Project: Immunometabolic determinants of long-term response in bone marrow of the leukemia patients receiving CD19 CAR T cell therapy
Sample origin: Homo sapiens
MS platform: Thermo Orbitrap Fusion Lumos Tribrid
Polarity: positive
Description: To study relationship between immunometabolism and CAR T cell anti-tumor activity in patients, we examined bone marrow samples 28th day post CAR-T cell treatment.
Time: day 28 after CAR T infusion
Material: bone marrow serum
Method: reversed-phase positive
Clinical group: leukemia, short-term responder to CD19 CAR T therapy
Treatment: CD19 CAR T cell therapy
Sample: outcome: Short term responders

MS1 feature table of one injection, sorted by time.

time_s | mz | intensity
710 | 768.5521 | 1.1e6
711 | 740.5222 | 9.6e5
712 | 1194.8164 | 1.3e6
714 | 178.2895 | 2.4e6
715 | 768.3402 | 7.0e5
715 | 138.0913 | 1.8e6
715 | 519.4020 | 1.1e6
715 | 596.5249 | 7.2e5
716 | 473.3179 | 2.6e6
716 | 518.3754 | 2.0e6
716 | 418.2438 | 2.0e6
716 | 460.2907 | 1.8e6
716 | 344.2068 | 1.7e6
716 | 374.2537 | 1.7e6
716 | 358.2225 | 1.4e6
716 | 670.4399 | 1.4e6
716 | 625.3819 | 1.4e6
716 | 432.2957 | 1.2e6
716 | 423.2518 | 1.2e6
716 | 372.2381 | 1.1e6
716 | 671.4854 | 1.0e6
716 | 409.2202 | 1.0e6
716 | 474.2697 | 8.9e5
716 | 422.2751 | 8.8e5
716 | 520.3115 | 8.5e5
716 | 372.2744 | 8.2e5
716 | 750.5403 | 8.0e5
716 | 788.5514 | 7.9e5
716 | 800.3438 | 7.3e5
716 | 828.5507 | 6.8e5
716 | 416.3008 | 6.7e5
716 | 425.2503 | 6.5e5
716 | 520.3459 | 6.2e5
716 | 444.2957 | 1.1e6
716 | 114.0913 | 8.2e5
716 | 405.2676 | 7.1e5
716 | 378.2487 | 6.9e5
716 | 352.2330 | 6.8e5
716 | 406.2803 | 6.3e5
717 | 934.6394 | 1.8e6
718 | 178.2878 | 2.2e6
718 | 779.5437 | 6.7e5
718 | 536.1653 | 1.2e6
718 | 741.5240 | 6.3e5
720 | 504.3600 | 4.6e6
720 | 476.3234 | 7.7e5
720 | 459.3024 | 2.8e6
720 | 403.2400 | 6.4e5
722 | 100.0111 | 4.9e6
722 | 388.2695 | 1.5e6
722 | 516.3167 | 7.2e5
723 | 489.3130 | 1.7e6
723 | 534.3703 | 1.5e6
723 | 123.0804 | 4.8e6
723 | 286.2015 | 6.5e5
724 | 802.5671 | 6.4e5
725 | 299.2583 | 1.0e6
727 | 684.2028 | 1.1e6
728 | 614.5354 | 1.4e6
729 | 642.5666 | 9.5e5
729 | 145.9855 | 7.1e5
729 | 685.2035 | 7.1e5
731 | 510.4880 | 1.4e6
731 | 736.5430 | 4.6e6
731 | 686.4391 | 2.9e6
731 | 281.2475 | 1.1e6
731 | 721.5068 | 1.1e6
731 | 926.6050 | 9.2e5
731 | 465.4302 | 7.9e5
731 | 952.3004 | 7.9e5
732 | 925.2701 | 2.1e6
732 | 707.4993 | 1.2e6
733 | 607.3913 | 5.5e6
733 | 551.3284 | 1.9e6
733 | 495.2653 | 9.5e5
733 | 1370.9560 | 1.8e6
734 | 100.0119 | 3.0e6
734 | 706.4962 | 2.4e6
734 | 924.2693 | 2.1e6
734 | 1342.9246 | 8.9e5
734 | 927.6082 | 6.8e5
734 | 850.2507 | 4.4e6
734 | 878.2819 | 1.1e6
734 | 879.2826 | 1.0e6
734 | 687.4422 | 9.7e5
734 | 429.0890 | 9.5e5
734 | 707.1692 | 8.9e5
735 | 730.2449 | 3.0e6
735 | 355.0700 | 1.1e6
735 | 371.1010 | 8.2e5
735 | 445.1203 | 7.7e5
736 | 178.2897 | 1.7e6
736 | 637.4684 | 8.5e5
737 | 125.0902 | 2.4e6
737 | 615.4559 | 1.1e6
738 | 430.3802 | 2.7e6
738 | 429.3728 | 1.2e6
738 | 593.4425 | 9.6e5
738 | 571.4295 | 8.5e5
739 | 217.1047 | 1.2e6
739 | 549.4158 | 7.5e5
740 | 123.0804 | 5.1e6
740 | 128.1069 | 9.9e5
740 | 284.1858 | 6.5e5
741 | 111.0916 | 1.3e6
741 | 512.2857 | 7.6e5
741 | 342.2275 | 7.5e5
741 | 178.1227 | 6.6e5
743 | 178.2897 | 1.7e6
744 | 126.1025 | 4.1e6
746 | 111.0916 | 2.9e6
746 | 112.0869 | 2.2e6
746 | 110.0712 | 2.1e6
746 | 178.2879 | 1.9e6
746 | 151.0978 | 1.4e6
747 | 165.1134 | 1.8e6
747 | 123.0916 | 6.3e5
752 | 582.5935 | 1.1e6
753 | 559.5170 | 1.6e6
755 | 166.0975 | 8.5e5
755 | 282.2792 | 8.1e5
755 | 778.2290 | 6.3e5
756 | 1299.3589 | 6.5e5
757 | 178.2901 | 2.2e6
758 | 467.2253 | 7.6e5
759 | 370.3549 | 3.1e6
759 | 506.2960 | 8.7e5
759 | 319.1945 | 7.7e5
759 | 376.1966 | 6.4e5
760 | 178.2887 | 3.3e6
760 | 1295.3637 | 2.1e6
760 | 1294.3628 | 1.6e6
760 | 274.1650 | 1.5e6
760 | 294.1338 | 9.4e5
760 | 183.1017 | 9.4e5
760 | 119.0855 | 8.8e5
760 | 675.5172 | 8.1e5
760 | 332.1705 | 7.0e5
760 | 603.4959 | 6.6e5
760 | 439.1940 | 8.9e5
760 | 1221.3448 | 7.1e5
761 | 397.1835 | 1.2e6
761 | 448.2543 | 1.2e6
761 | 800.3437 | 8.3e5
761 | 1370.3797 | 8.0e5
761 | 409.1836 | 8.0e5
761 | 1368.3810 | 6.6e5
761 | 495.2570 | 6.3e5
761 | 169.0859 | 1.7e6
761 | 425.2151 | 1.3e6
761 | 411.1994 | 1.3e6
761 | 339.1415 | 1.1e6
761 | 1222.3430 | 9.3e5
761 | 383.2424 | 6.4e5
762 | 353.1572 | 2.0e6
762 | 290.1602 | 1.7e6
762 | 378.2123 | 1.6e6
762 | 295.1156 | 1.4e6
762 | 383.2045 | 1.1e6
762 | 647.4584 | 9.4e5
762 | 575.4648 | 8.4e5
762 | 599.4650 | 7.9e5
762 | 481.2410 | 7.0e5
762 | 497.2359 | 6.6e5
762 | 427.1943 | 6.3e5
762 | 380.1678 | 6.2e5
762 | 348.2017 | 1.5e6
762 | 334.1861 | 1.5e6
762 | 392.2281 | 1.3e6
762 | 601.4803 | 9.7e5
762 | 395.1678 | 8.8e5
762 | 325.1259 | 7.5e5
762 | 311.1104 | 7.1e5
762 | 425.1785 | 7.0e5
762 | 446.2386 | 6.9e5
763 | 178.2899 | 2.2e6
763 | 283.1536 | 6.7e5
763 | 167.1066 | 6.6e5
763 | 619.4909 | 3.9e6
763 | 445.1779 | 1.1e6
763 | 179.1067 | 1.0e6
763 | 383.1677 | 9.6e5
763 | 153.0910 | 9.3e5
763 | 434.2386 | 7.7e5
763 | 115.0753 | 7.1e5
763 | 313.1637 | 6.8e5
764 | 121.1011 | 1.4e6
764 | 430.2438 | 8.7e5
764 | 453.2097 | 8.4e5
764 | 297.1315 | 8.2e5
764 | 139.1117 | 7.2e5
764 | 1220.3439 | 6.7e5
765 | 149.0961 | 2.1e6
765 | 211.1329 | 6.7e5
765 | 1371.3798 | 6.4e5
765 | 1297.3618 | 1.7e6
765 | 1147.3275 | 9.0e5
765 | 355.1732 | 8.7e5
765 | 397.2205 | 8.3e5
765 | 1072.3085 | 8.2e5
